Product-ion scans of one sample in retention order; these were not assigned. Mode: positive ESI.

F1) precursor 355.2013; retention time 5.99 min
No.,mass/charge,I(rel)
1,85.1011,32
2,99.1131,55
3,107.0692,999
4,107.1093,31
5,187.0292,159
6,219.2066,34
7,243.2103,30
8,261.2198,43
9,273.8768,36
10,275.2585,132
11,276.2626,48
12,277.0956,47
13,296.2923,31
14,337.3412,34
15,339.2335,42
16,339.2600,30
17,355.2061,125

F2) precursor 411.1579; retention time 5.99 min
No.,mass/charge,I(rel)
1,97.0975,255
2,107.0827,300
3,112.0743,270
4,119.0838,243
5,153.1240,216
6,223.1374,546
7,225.1447,321
8,241.1441,999
9,254.2463,246
10,259.1559,213
11,261.1730,699
12,269.1785,240
13,275.1902,204
14,279.1794,219
15,287.1860,627
16,303.2018,315
17,304.2294,270
18,306.1674,225
19,308.1605,204
20,313.1966,219
21,314.2173,198
22,329.2021,234
23,332.2135,180
24,345.2061,207
25,349.2260,276
26,355.2202,201
27,369.1797,300
28,384.2913,207
29,393.1595,801
30,393.3125,186
31,394.3126,366
32,395.2749,237
33,395.4517,276
34,404.9784,195
35,407.9064,213
36,409.3257,318

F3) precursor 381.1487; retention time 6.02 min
No.,mass/charge,I(rel)
1,112.9894,185
2,123.0950,170
3,143.0707,151
4,192.8743,129
5,210.8893,138
6,214.0757,116
7,225.1543,334
8,235.0553,148
9,239.1669,127
10,241.1496,441
11,243.1655,999
12,255.2031,159
13,257.1395,146
14,261.1712,672
15,264.9202,144
16,269.1781,144
17,277.1683,127
18,279.1839,119
19,281.1786,116
20,283.1957,228
21,285.1069,116
22,287.0991,161
23,297.1942,123
24,298.2451,140
25,301.1983,340
26,302.2038,269
27,304.2390,140
28,313.8788,231
29,319.2175,377
30,323.2282,289
31,325.0539,164
32,337.2262,293
33,341.1839,138
34,342.1975,183
35,363.1549,521
36,365.1827,148

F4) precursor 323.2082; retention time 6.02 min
No.,mass/charge,I(rel)
1,85.0998,999
2,121.0642,280
3,135.1157,253
4,210.8450,169
5,247.0920,64
6,251.9007,88
7,306.9200,192
8,317.1823,149
9,321.2384,938
10,321.2901,209

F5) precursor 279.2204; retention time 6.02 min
No.,mass/charge,I(rel)
1,81.0719,627
2,95.0830,855
3,111.1118,847
4,121.0989,618
5,125.1289,559
6,127.0377,830
7,127.0750,948
8,136.0901,999
9,139.1135,669
10,147.1231,847
11,159.1118,483
12,164.1583,424
13,167.1063,652
14,173.1286,517
15,191.0207,677
16,210.8960,694
17,223.1650,551
18,248.8522,584
19,250.8642,745
20,261.2150,517
21,264.8682,703
22,265.0743,144
23,265.7880,263
24,267.1861,584
25,269.9175,601

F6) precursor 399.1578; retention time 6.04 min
No.,mass/charge,I(rel)
1,112.0790,66
2,132.0660,50
3,139.0753,51
4,140.0354,48
5,149.0159,52
6,163.1491,88
7,171.0728,54
8,173.0455,66
9,183.0627,57
10,214.1405,60
11,223.1402,103
12,225.1478,95
13,241.1486,52
14,243.1616,245
15,258.0998,66
16,261.1715,98
17,265.8685,48
18,277.1694,48
19,279.1813,146
20,287.1967,65
21,295.8347,59
22,297.2980,82
23,299.2034,58
24,301.2040,548
25,304.1476,50
26,319.2186,275
27,344.2275,69
28,363.1516,108
29,364.1351,63
30,377.9567,73
31,381.1590,999
32,382.1676,263
33,383.3296,54
34,385.2020,51
35,388.6609,58
36,397.2947,66

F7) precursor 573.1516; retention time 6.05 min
No.,mass/charge,I(rel)
1,89.0507,209
2,90.0613,245
3,103.0736,590
4,107.0679,252
5,129.0925,308
6,131.1064,441
7,133.0867,719
8,147.1037,999
9,148.1130,237
10,177.1086,419
11,207.0985,207
12,221.1381,227
13,233.0749,265
14,254.1451,250
15,254.1652,267
16,275.1809,290
17,296.2089,230
18,309.2773,240
19,347.1971,220
20,351.1940,278
21,365.1351,822
22,377.2220,227
23,393.2192,220
24,399.1778,202
25,405.2393,212
26,413.1342,214
27,454.2564,232
28,461.2717,230
29,478.2878,209
30,493.2577,245
31,525.9614,267
32,536.4121,212
33,555.3828,220
34,569.3422,270
35,570.3817,212
36,571.3842,209

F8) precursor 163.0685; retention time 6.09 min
No.,mass/charge,I(rel)
1,105.0301,999
2,106.0310,340
3,125.9877,477
4,135.9699,470
5,136.8656,118
6,145.0481,549

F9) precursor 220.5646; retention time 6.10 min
No.,mass/charge,I(rel)
1,83.9831,212
2,105.0337,819
3,106.0353,273
4,126.9229,69
5,140.9925,140
6,161.0004,318
7,161.0657,172
8,187.9951,201
9,192.0844,159
10,197.0097,180
11,209.0677,466
12,215.0206,999

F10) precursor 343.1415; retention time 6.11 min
No.,mass/charge,I(rel)
1,105.0313,306
2,106.0366,39
3,163.0747,999
4,164.0769,71
5,296.2952,318
6,297.2950,39
7,341.3513,211

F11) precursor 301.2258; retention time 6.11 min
No.,mass/charge,I(rel)
1,95.0847,385
2,104.0735,355
3,111.1120,281
4,131.0405,459
5,172.0421,381
6,191.1774,999
7,209.1247,363
8,209.1823,611
9,228.1979,407
10,245.2200,229
11,277.0141,218
12,277.0514,44
13,283.2231,470
14,283.2504,200
15,284.1696,266
16,285.2773,233
17,299.1420,218

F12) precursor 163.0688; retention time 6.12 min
No.,mass/charge,I(rel)
1,84.9898,230
2,105.0318,999

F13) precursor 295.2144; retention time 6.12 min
No.,mass/charge,I(rel)
1,95.0924,91
2,101.0594,51
3,107.0844,38
4,113.0915,52
5,123.1141,41
6,129.0972,32
7,151.1088,162
8,152.1106,98
9,161.1339,36
10,163.1482,54
11,171.0946,35
12,194.1248,42
13,199.1503,43
14,231.2119,108
15,239.1189,51
16,241.1981,68
17,259.2108,117
18,273.1403,37
19,274.1642,70
20,277.0939,39
21,277.2142,999
22,278.2193,175
23,279.1443,41
24,279.1769,78
25,293.2010,34

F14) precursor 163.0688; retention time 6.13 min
No.,mass/charge,I(rel)
1,105.0315,999

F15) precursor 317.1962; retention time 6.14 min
No.,mass/charge,I(rel)
1,151.0964,656
2,216.1245,695
3,263.0450,656
4,263.2954,127
5,264.2388,813
6,288.8831,176
7,292.9313,578
8,293.1416,304
9,297.0762,607
10,305.9119,999
11,307.6638,872
12,315.0851,705
13,315.1711,715

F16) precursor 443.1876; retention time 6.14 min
No.,mass/charge,I(rel)
1,105.0324,94
2,133.0829,127
3,142.9344,168
4,194.0235,96
5,195.1199,173
6,257.2430,102
7,261.0984,104
8,261.1704,117
9,278.9926,141
10,289.1617,82
11,309.0336,88
12,339.2107,144
13,339.2562,89
14,363.2034,101
15,363.2349,127
16,363.3112,999
17,364.3129,292
18,365.1571,85
19,365.3257,127
20,383.1757,86
21,386.2299,125
22,389.4535,102
23,401.1444,81
24,402.1888,122
25,403.2055,111
26,419.1785,204
27,419.4594,86
28,421.1686,104
29,421.2213,125
30,427.1041,191
31,431.0168,95
32,437.1846,255
33,439.2072,79
34,440.2639,117
35,441.2221,94

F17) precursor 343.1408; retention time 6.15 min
No.,mass/charge,I(rel)
1,105.0343,98
2,106.0368,48
3,135.0807,31
4,163.0746,999
5,164.0803,57
6,296.2949,392
7,297.2980,70
8,327.2021,44
9,341.1938,47
10,341.3527,597

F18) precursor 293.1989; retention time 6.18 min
No.,mass/charge,I(rel)
1,91.1250,64
2,143.0623,246
3,151.0776,385
4,160.0569,371
5,161.9892,128
6,217.1925,161
7,235.1843,250
8,238.1211,228
9,247.0963,61
10,249.1825,139
11,259.1896,371
12,277.2156,999

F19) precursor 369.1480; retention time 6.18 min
No.,mass/charge,I(rel)
1,86.1030,192
2,105.0936,258
3,136.9165,195
4,138.9157,269
5,147.0618,166
6,154.9281,300
7,172.9422,177
8,190.9534,999
9,208.9714,253
10,215.0918,179
11,233.9081,185
12,235.0798,132
13,237.1005,140
14,242.1022,279
15,246.9114,185
16,249.1643,240
17,259.0881,161
18,264.9214,148
19,268.2661,142
20,275.1656,274
21,293.1782,253
22,324.3203,248
23,329.2025,148
24,333.1462,121
25,334.1440,192
26,344.1494,171
27,344.9299,134
28,345.2128,124
29,351.1465,459
30,351.8422,92
31,351.8790,100
32,358.1922,100
33,360.2280,271
34,366.1800,219
35,367.2469,728

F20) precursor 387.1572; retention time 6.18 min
No.,mass/charge,I(rel)
1,135.0605,38
2,136.9182,87
3,154.9292,66
4,156.9283,44
5,160.0522,132
6,163.1423,63
7,172.9427,163
8,190.9504,96
9,263.0845,84
10,285.0649,59
11,286.9955,76
12,287.1138,113
13,287.1773,80
14,289.2161,85
15,323.2489,91
16,344.8693,39
17,350.1894,69
18,351.1590,203
19,351.4308,66
20,359.2124,118
21,360.8668,76
22,367.3727,40
23,367.6997,61
24,369.1599,999
25,369.2543,124
26,370.1328,91
27,371.1585,89
28,379.0779,75
29,384.7592,38
30,385.2759,83

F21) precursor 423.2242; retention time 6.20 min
No.,mass/charge,I(rel)
1,99.0071,152
2,101.0220,77
3,113.1283,272
4,135.0776,47
5,158.0800,31
6,162.9640,41
7,175.1294,45
8,180.9810,614
9,198.9888,999
10,199.8216,47
11,199.9962,107
12,200.9873,165
13,217.0042,90
14,219.0858,67
15,224.9600,41
16,237.1518,34
17,268.1331,72
18,271.1562,62
19,283.8871,50
20,328.9128,38
21,349.1815,41
22,351.2028,45
23,355.2817,56
24,365.1208,48
25,386.8834,54
26,408.1581,38
27,408.3812,53
28,409.2353,43
29,413.2848,48
30,421.2270,50

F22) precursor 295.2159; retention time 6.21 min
No.,mass/charge,I(rel)
1,91.0511,85
2,97.0616,59
3,102.0669,77
4,105.0785,75
5,123.1200,188
6,135.1109,102
7,136.9332,60
8,147.1143,67
9,151.1114,149
10,157.0957,85
11,169.0973,50
12,175.1114,56
13,187.1536,85
14,189.1108,89
15,195.1860,35
16,203.1669,83
17,242.1774,98
18,259.2039,69
19,273.0879,58
20,273.1391,56
21,277.2151,999
22,278.2188,69
23,293.2044,89

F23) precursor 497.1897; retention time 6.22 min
No.,mass/charge,I(rel)
1,89.0608,249
2,128.1527,171
3,137.0119,232
4,144.9786,129
5,151.0931,139
6,174.9400,130
7,176.1329,139
8,194.9488,135
9,210.9576,297
10,223.1155,138
11,228.9675,307
12,240.0978,188
13,240.1559,162
14,241.1155,234
15,242.1594,139
16,254.9465,323
17,257.1041,308
18,262.1260,191
19,272.9633,366
20,275.1176,882
21,276.1197,165
22,277.1299,231
23,283.1701,129
24,290.9678,429
25,293.1269,999
26,303.1082,195
27,305.0745,274
28,323.0807,641
29,333.7085,142
30,355.2229,148
31,385.0866,423
32,403.0943,720
33,403.4857,136
34,446.3429,138
35,479.2039,247
36,495.3962,166

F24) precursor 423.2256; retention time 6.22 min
No.,mass/charge,I(rel)
1,113.1321,212
2,134.9731,40
3,135.0308,34
4,180.9786,300
5,184.0790,42
6,198.9891,999
7,199.0446,44
8,200.9847,49
9,216.9983,50
10,330.9143,35
11,348.8965,46

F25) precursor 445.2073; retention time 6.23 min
No.,mass/charge,I(rel)
1,85.1008,103
2,135.0983,73
3,177.1144,96
4,185.1120,86
5,187.0754,133
6,187.1508,75
7,202.9610,369
8,204.9658,64
9,205.1474,53
10,207.0652,95
11,220.9711,999
12,221.1906,59
13,221.9806,66
14,222.9651,57
15,233.0760,73
16,235.0810,86
17,238.9803,67
18,257.1040,70
19,283.1230,76
20,309.2824,99
21,309.9148,60
22,315.0889,126
23,320.9420,50
24,331.1649,86
25,333.0954,830
26,333.1846,68
27,334.0998,108
28,335.0999,132
29,348.1685,55
30,363.3115,63
31,366.1641,82
32,442.9342,41
33,443.2002,80
34,443.2823,99
35,443.3233,131

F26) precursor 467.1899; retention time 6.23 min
No.,mass/charge,I(rel)
1,95.0831,136
2,108.0879,222
3,171.0227,122
4,181.0976,148
5,195.0587,151
6,198.9640,999
7,215.0556,195
8,224.9647,110
9,227.1980,161
10,242.9550,480
11,242.9816,146
12,309.0738,130
13,310.0797,89
14,311.0886,716
15,312.1242,118
16,312.2119,124
17,313.2223,98
18,313.2722,142
19,327.2050,130
20,329.1735,136
21,349.2379,96
22,355.0777,557
23,356.0778,148
24,357.0828,104
25,364.3931,132
26,385.2809,155
27,402.7576,134
28,411.2836,155
29,451.2242,332
30,464.3192,114
31,464.7755,248
32,465.2498,173
33,465.2851,96
34,465.3375,128

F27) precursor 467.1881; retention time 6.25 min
No.,mass/charge,I(rel)
1,107.0719,232
2,113.1291,216
3,119.0910,167
4,147.1163,238
5,153.0732,324
6,166.0874,224
7,195.1245,176
8,198.9612,567
9,199.1120,243
10,225.1193,251
11,231.1209,254
12,233.0669,243
13,239.1636,259
14,241.0785,265
15,242.9619,327
16,247.1712,202
17,251.0797,192
18,253.1394,219
19,311.0862,275
20,317.1536,192
21,327.1811,432
22,333.2008,256
23,337.0642,167
24,354.6942,189
25,355.0785,999
26,357.0642,167
27,375.8316,211
28,385.2982,205
29,415.2540,238
30,419.2329,259
31,422.9783,248
32,429.2559,181
33,446.8441,186
34,457.2604,251
35,465.2642,300
36,465.3219,464

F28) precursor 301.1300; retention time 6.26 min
No.,mass/charge,I(rel)
1,111.1135,572
2,125.1323,835
3,135.1166,582
4,165.1244,824
5,167.1418,534
6,199.1689,698
7,211.2057,824
8,243.1753,233
9,253.1435,708
10,267.2399,679
11,281.0665,592
12,281.2361,776
13,284.1802,835
14,285.2267,863
15,285.2895,999
16,296.0567,427
17,299.2614,650

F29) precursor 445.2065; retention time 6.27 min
No.,mass/charge,I(rel)
1,89.0558,145
2,114.1374,122
3,122.1048,306
4,137.0968,129
5,161.9876,129
6,189.1659,191
7,193.9429,181
8,202.9615,290
9,203.9797,172
10,220.9709,999
11,229.0898,128
12,233.1621,239
13,243.1349,190
14,265.1516,129
15,285.1745,179
16,287.1355,144
17,291.1261,248
18,325.8802,161
19,332.3334,128
20,333.0988,617
21,333.1440,163
22,334.0970,241
23,357.9861,229
24,369.3383,119
25,373.1850,117
26,376.9130,253
27,379.1442,136
28,389.7190,149
29,391.2118,142
30,407.8563,128
31,417.1923,135
32,419.1866,191
33,426.3543,135
34,430.8869,124
35,442.7636,120
36,443.2945,285

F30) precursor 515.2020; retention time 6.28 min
No.,mass/charge,I(rel)
1,115.0768,327
2,124.9881,352
3,127.1452,400
4,128.9852,323
5,149.0585,230
6,161.1142,262
7,189.1109,269
8,190.1230,432
9,194.8500,230
10,201.0056,320
11,210.9559,250
12,235.2030,301
13,239.1003,314
14,272.9598,295
15,274.9561,240
16,275.1188,387
17,277.1350,275
18,293.1263,246
19,327.2103,272
20,341.1015,256
21,341.2407,317
22,348.1682,237
23,374.8468,400
24,385.0720,240
25,416.9818,374
26,426.7048,362
27,491.3668,291
28,493.3022,230
29,493.9719,288
30,496.4014,243
31,497.2081,999
32,498.2177,330
33,512.4188,307
34,513.3049,336
35,513.3473,560
36,513.4180,275

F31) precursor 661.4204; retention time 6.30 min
No.,mass/charge,I(rel)
1,85.0642,674
2,87.0431,687
3,134.0918,493
4,163.0925,599
5,165.0866,474
6,199.0962,449
7,245.1397,599
8,271.1242,705
9,273.1471,537
10,284.1348,836
11,291.2312,468
12,299.1436,556
13,309.2765,474
14,313.1973,518
15,322.2260,449
16,333.1301,649
17,334.7182,587
18,339.1482,512
19,352.8567,550
20,357.1935,506
21,373.1893,518
22,376.2017,999
23,381.3353,618
24,383.2275,474
25,420.7618,730
26,423.1580,512
27,456.4563,487
28,527.3913,755
29,550.5549,668
30,556.0452,493
31,619.3961,543
32,631.4399,574
33,637.8644,649
34,657.9188,786
35,658.4966,687
36,659.8964,893

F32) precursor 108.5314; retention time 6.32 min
No.,mass/charge,I(rel)
1,90.0666,50
2,98.5112,999
3,99.5117,360

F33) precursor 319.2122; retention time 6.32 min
No.,mass/charge,I(rel)
1,194.9045,77
2,205.0801,110
3,205.1551,68
4,214.0779,90
5,241.1151,53
6,270.8841,78
7,275.2392,40
8,279.2285,67
9,286.0494,118
10,293.9326,72
11,301.2127,999
12,302.2170,257
13,302.8150,45
14,317.1357,57
15,317.2074,222
16,317.2408,34

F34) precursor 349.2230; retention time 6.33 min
No.,mass/charge,I(rel)
1,128.8961,126
2,172.0093,419
3,188.1515,881
4,201.0407,419
5,207.1403,503
6,241.9361,999
7,254.9027,650
8,258.0525,349
9,263.0838,405
10,268.8745,280
11,271.9047,531
12,272.1519,203
13,280.9323,622
14,286.9525,454
15,314.2978,391
16,315.8776,377
17,331.2629,580
18,331.3142,643
19,332.3023,685
20,337.1943,140
21,339.3171,489
22,344.7190,824

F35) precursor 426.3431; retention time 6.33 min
No.,mass/charge,I(rel)
1,117.9991,596
2,127.0728,755
3,133.0865,216
4,139.1145,805
5,140.0666,668
6,194.9056,424
7,197.0598,812
8,217.0383,567
9,223.2045,467
10,245.0688,474
11,253.2140,409
12,282.2495,359
13,297.1832,352
14,297.2321,567
15,303.1675,733
16,309.1763,467
17,309.2804,460
18,319.9977,503
19,324.3251,762
20,328.8705,668
21,359.0465,819
22,365.1478,827
23,367.2738,999
24,372.8204,697
25,374.1617,424
26,380.2528,309
27,387.2273,503
28,387.8542,489
29,401.2354,589
30,406.1360,316
31,408.3479,474
32,408.8625,805
33,409.3104,323
34,410.3567,374
35,424.2693,647
36,424.3065,711

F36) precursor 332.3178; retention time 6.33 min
No.,mass/charge,I(rel)
1,127.1063,564
2,137.1344,793
3,185.1398,412
4,217.1173,518
5,223.2122,617
6,231.0669,999
7,232.9301,739
8,239.1419,198
9,240.2761,335
10,240.2903,480
11,241.2754,854
12,279.0829,427
13,284.1573,328
14,295.9126,221
15,306.3780,114
16,313.2024,473
17,313.2818,335
18,314.3014,534

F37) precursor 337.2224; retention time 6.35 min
No.,mass/charge,I(rel)
1,214.1384,489
2,241.0208,674
3,275.2362,659
4,278.2528,562
5,291.1927,555
6,301.2174,548
7,303.1830,437
8,307.8875,999
9,312.8991,133
10,326.1633,711
11,328.0074,111
12,333.7256,348
13,335.2097,185
14,335.2397,511

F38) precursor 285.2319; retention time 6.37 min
No.,mass/charge,I(rel)
1,95.0829,964
2,97.0675,416
3,109.0994,526
4,129.0895,375
5,135.1172,710
6,141.1203,456
7,175.1454,416
8,177.1631,399
9,221.2291,999
10,227.2010,485
11,228.2262,381
12,229.2161,352
13,231.2235,300
14,240.9208,450
15,249.2157,318
16,265.2476,497
17,267.2318,676
18,268.1452,473
19,269.1041,710
20,283.2627,976

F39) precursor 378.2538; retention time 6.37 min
No.,mass/charge,I(rel)
1,140.0377,999
2,140.0737,36
3,140.1226,39
4,141.0420,31
5,142.0388,83
6,162.0584,41
7,211.0700,30
8,225.0263,37
9,249.0577,47
10,259.0575,37
11,274.8782,50
12,296.2934,39
13,299.0767,31
14,310.6894,76
15,311.1241,45
16,326.2644,42
17,353.1882,36
18,357.1946,36
19,359.2953,42
20,361.2018,54
21,375.2437,59
22,376.1920,60
23,376.2324,43

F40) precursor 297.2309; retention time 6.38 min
No.,mass/charge,I(rel)
1,93.0691,223
2,109.0891,226
3,135.1196,191
4,136.1184,238
5,137.0529,76
6,141.1252,346
7,153.0923,125
8,168.1388,74
9,169.1393,64
10,183.1354,999
11,194.8892,191
12,205.1889,147
13,228.9567,160
14,237.2207,201
15,251.2343,265
16,252.2419,331
17,261.2238,110
18,279.2316,636
19,281.0493,130
20,283.9296,142
21,295.1696,147

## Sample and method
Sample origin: Homo sapiens
Mass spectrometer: maXis
Preparation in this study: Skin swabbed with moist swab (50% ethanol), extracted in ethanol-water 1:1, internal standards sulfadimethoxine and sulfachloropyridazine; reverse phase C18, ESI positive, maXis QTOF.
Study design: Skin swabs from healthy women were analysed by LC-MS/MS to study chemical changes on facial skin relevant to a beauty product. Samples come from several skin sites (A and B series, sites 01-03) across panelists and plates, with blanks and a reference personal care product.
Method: C18 reverse phase, ESI positive, maXis
Extract: ethanol-water 1:1
Material: facial skin swab
Clinical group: healthy
Title: Shiseido skin samples
